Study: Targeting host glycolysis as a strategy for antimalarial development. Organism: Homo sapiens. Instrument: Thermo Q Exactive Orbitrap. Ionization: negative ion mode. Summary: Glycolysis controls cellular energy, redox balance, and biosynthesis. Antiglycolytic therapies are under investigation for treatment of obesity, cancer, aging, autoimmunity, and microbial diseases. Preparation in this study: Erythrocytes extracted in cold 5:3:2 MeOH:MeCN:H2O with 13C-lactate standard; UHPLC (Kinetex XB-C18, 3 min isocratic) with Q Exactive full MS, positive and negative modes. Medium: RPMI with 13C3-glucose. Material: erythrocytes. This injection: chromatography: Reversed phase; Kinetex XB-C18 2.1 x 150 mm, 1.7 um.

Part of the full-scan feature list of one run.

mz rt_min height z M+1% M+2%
60.016 0.06 1.5e6 - - -
83.023 0.06 1.3e6 - - -
83.024 0.08 1.3e6 - - -
68.013 0.09 1.5e6 - - -
72.991 0.09 5.2e5 - - -
83.023 0.10 1.4e6 - - -
68.013 0.14 1.5e6 - - -
60.016 0.14 1.5e6 - - -
60.016 0.18 1.6e6 - - -
85.003 0.18 8.8e5 - - -
75.007 0.18 8.5e5 - - -
98.023 0.18 7.8e5 - - -
121.028 0.19 1.0e6 - - -
83.023 0.24 1.3e6 - - -
136.050 0.26 1.2e5 - - -
60.016 0.27 1.6e6 1 1 -
92.024 0.27 3.1e5 - - -
74.023 0.27 2.9e5 - - -
137.045 0.28 1.4e4 - - -
75.007 0.30 9.0e5 - - -
91.029 0.30 1.2e5 - - -
68.013 0.31 1.6e6 - - -
85.003 0.31 9.2e5 - - -
60.016 0.32 1.6e6 - - -
118.925 0.33 2.6e4 - - -
115.075 0.37 1.8e5 - - -
136.050 0.37 1.2e5 1 8 -
116.927 0.45 1.2e6 - - -
85.003 0.45 9.4e5 - - -
98.023 0.45 8.9e5 - - -
136.050 0.45 1.1e5 - - -
91.029 0.45 1.1e5 - - -
68.013 0.46 1.5e6 - - -
75.007 0.46 9.1e5 - - -
72.991 0.46 5.4e5 - - -
60.016 0.48 1.9e6 - - -
68.013 0.49 1.4e6 - - -
72.991 0.53 4.9e5 - - -
85.003 0.54 8.7e5 - - -
75.007 0.54 8.6e5 - - -
98.023 0.54 7.8e5 - - -
60.018 0.54 3.6e4 - - -
61.019 0.54 1.8e4 - - -
60.016 0.59 1.4e6 - - -
68.013 0.59 1.3e6 - - -
83.023 0.60 1.3e6 - - -
60.016 0.63 1.8e6 1 1 -
116.927 0.63 1.2e6 - - -
118.925 0.63 2.3e4 - - -
68.013 0.64 1.7e6 - - -
83.023 0.64 1.5e6 - - -
75.007 0.64 9.5e5 - - -
85.003 0.64 9.5e5 - - -
98.023 0.64 8.3e5 - - -
72.991 0.64 5.6e5 - - -
109.039 0.64 3.6e5 - - -
92.024 0.64 3.0e5 - - -
74.023 0.64 2.9e5 - - -
106.040 0.64 2.3e5 - - -
91.029 0.64 1.2e5 - - -
136.050 0.64 1.2e5 - - -
89.023 0.65 5.9e5 - - -
203.082 0.74 2.1e5 1 13 -
68.013 0.77 1.5e6 - - -
85.003 0.77 8.9e5 - - -
60.016 0.78 1.7e6 1 1 -
83.023 0.78 1.4e6 - - -
91.029 0.80 1.0e5 - - -
116.927 0.85 1.1e6 - - -
75.007 0.85 8.9e5 - - -
85.003 0.85 8.5e5 - - -
98.023 0.85 8.0e5 - - -
72.991 0.85 5.0e5 - - -
74.023 0.85 2.7e5 - - -
106.040 0.85 2.2e5 - - -
121.028 0.87 9.4e5 - - -
61.987 0.87 5.1e5 - - -
61.019 0.91 1.6e4 - - -
68.013 0.94 1.5e6 - - -
85.003 0.94 9.3e5 - - -
75.007 0.94 9.1e5 - - -
98.023 0.94 8.1e5 - - -
136.050 0.94 1.1e5 - - -
118.925 0.95 2.3e4 - - -
115.075 0.97 1.9e5 - - -
83.023 0.99 1.5e6 - - -
116.927 0.99 1.2e6 - - -
98.023 0.99 8.7e5 - - -
72.991 0.99 5.4e5 - - -
97.039 0.99 1.9e5 - - -
91.029 0.99 1.3e5 - - -
136.050 1.01 1.1e5 - - -
61.019 1.04 1.5e4 - - -
98.023 1.06 8.0e5 - - -
60.016 1.08 1.8e6 - - -
75.007 1.08 9.0e5 - - -
305.069 1.08 3.2e5 2 24 -
376.043 1.08 2.0e4 - - -
354.061 1.09 3.4e5 1 10 -
611.144 1.09 3.3e5 1 26 10
338.066 1.09 1.1e5 - - -
168.027 1.09 8.5e4 - - -
633.126 1.09 2.8e4 - - -
304.061 1.09 1.8e4 - - -
322.071 1.09 1.4e4 - - -
61.016 1.10 8.3e5 - - -
88.039 1.10 2.0e5 - - -
565.048 1.10 9.7e4 - - -
211.929 1.10 9.0e4 - - -
224.924 1.10 5.3e4 - - -
134.893 1.11 7.7e6 - - -
60.016 1.11 2.9e6 - - -
136.890 1.11 2.5e6 - - -
197.807 1.11 1.8e6 - - -
96.968 1.11 1.6e6 - - -
195.810 1.11 1.4e6 - - -
135.893 1.11 8.6e5 - - -
259.022 1.11 8.5e5 1 8 25
199.804 1.11 8.5e5 - - -
133.013 1.11 7.9e5 - - -
132.899 1.11 4.0e5 - - -
147.029 1.11 2.9e5 - - -
137.890 1.11 2.7e5 - - -
261.038 1.11 2.4e5 - - -
262.032 1.11 2.4e5 - - -
96.959 1.11 2.1e5 - - -
203.067 1.11 1.9e5 - - -
229.011 1.11 1.5e5 - - -
153.867 1.11 1.2e5 - - -
175.035 1.11 1.1e5 - - -
425.081 1.11 1.1e5 - - -
272.089 1.11 9.6e4 - - -
300.049 1.11 9.1e4 - - -
207.014 1.11 7.7e4 - - -
138.889 1.11 7.0e4 - - -
319.043 1.11 6.9e4 - - -
260.089 1.11 6.4e4 - - -
219.062 1.11 5.1e4 - - -
233.077 1.11 5.1e4 - - -
241.012 1.11 4.9e4 - - -
289.033 1.11 4.8e4 - - -
303.095 1.11 4.1e4 - - -
247.093 1.11 4.0e4 - - -
146.045 1.12 9.2e6 1 5 -
132.029 1.12 8.3e6 1 4 -
195.050 1.12 8.1e6 1 6 -
89.023 1.12 4.4e6 - - -
128.034 1.12 1.5e6 1 5 -
70.944 1.12 1.2e6 - - -
163.839 1.12 1.1e6 - - -
165.836 1.12 1.1e6 - - -
140.975 1.12 1.0e6 - - -
142.972 1.12 1.0e6 - - -
135.028 1.12 1.0e6 - - -
177.039 1.12 9.9e5 1 6 -
191.055 1.12 9.9e5 - - -
165.039 1.12 9.6e5 - - -
92.926 1.12 9.0e5 - - -
72.942 1.12 8.0e5 - - -
193.978 1.12 7.0e5 - - -
290.088 1.12 6.9e5 - - -
160.841 1.12 6.7e5 - - -
87.971 1.12 6.4e5 - - -
162.838 1.12 6.2e5 - - -
162.841 1.12 5.9e5 - - -
164.838 1.12 5.5e5 - - -
171.005 1.12 4.5e5 - - -
89.968 1.12 4.3e5 - - -
318.076 1.12 3.8e5 - - -
167.833 1.12 3.5e5 - - -
149.044 1.12 3.1e5 - - -
102.054 1.12 2.7e5 - - -
236.077 1.12 2.7e5 - - -
326.065 1.12 2.4e5 - - -
115.002 1.12 2.1e5 - - -
166.834 1.12 1.9e5 - - -
347.040 1.12 1.9e5 - - -
99.924 1.12 1.8e5 - - -
267.072 1.12 1.7e5 - - -
193.035 1.12 1.4e5 - - -
164.835 1.12 1.3e5 - - -
250.093 1.12 1.1e5 - - -
168.831 1.12 1.0e5 - - -
196.894 1.12 8.4e4 - - -
171.040 1.12 8.2e4 - - -
255.072 1.12 7.5e4 - - -
168.990 1.12 6.3e4 - - -
118.013 1.12 5.5e4 - - -
167.996 1.12 5.3e4 - - -
189.051 1.12 4.6e4 - - -
160.060 1.12 4.5e4 - - -
159.040 1.12 3.1e4 - - -
258.038 1.12 2.4e4 - - -
94.923 1.13 8.5e6 - - -
78.957 1.13 1.3e6 - - -
131.045 1.13 8.6e5 - - -
104.034 1.13 7.3e5 - - -
154.927 1.13 4.8e5 - - -
200.932 1.13 3.2e5 - - -
189.988 1.13 2.9e5 - - -
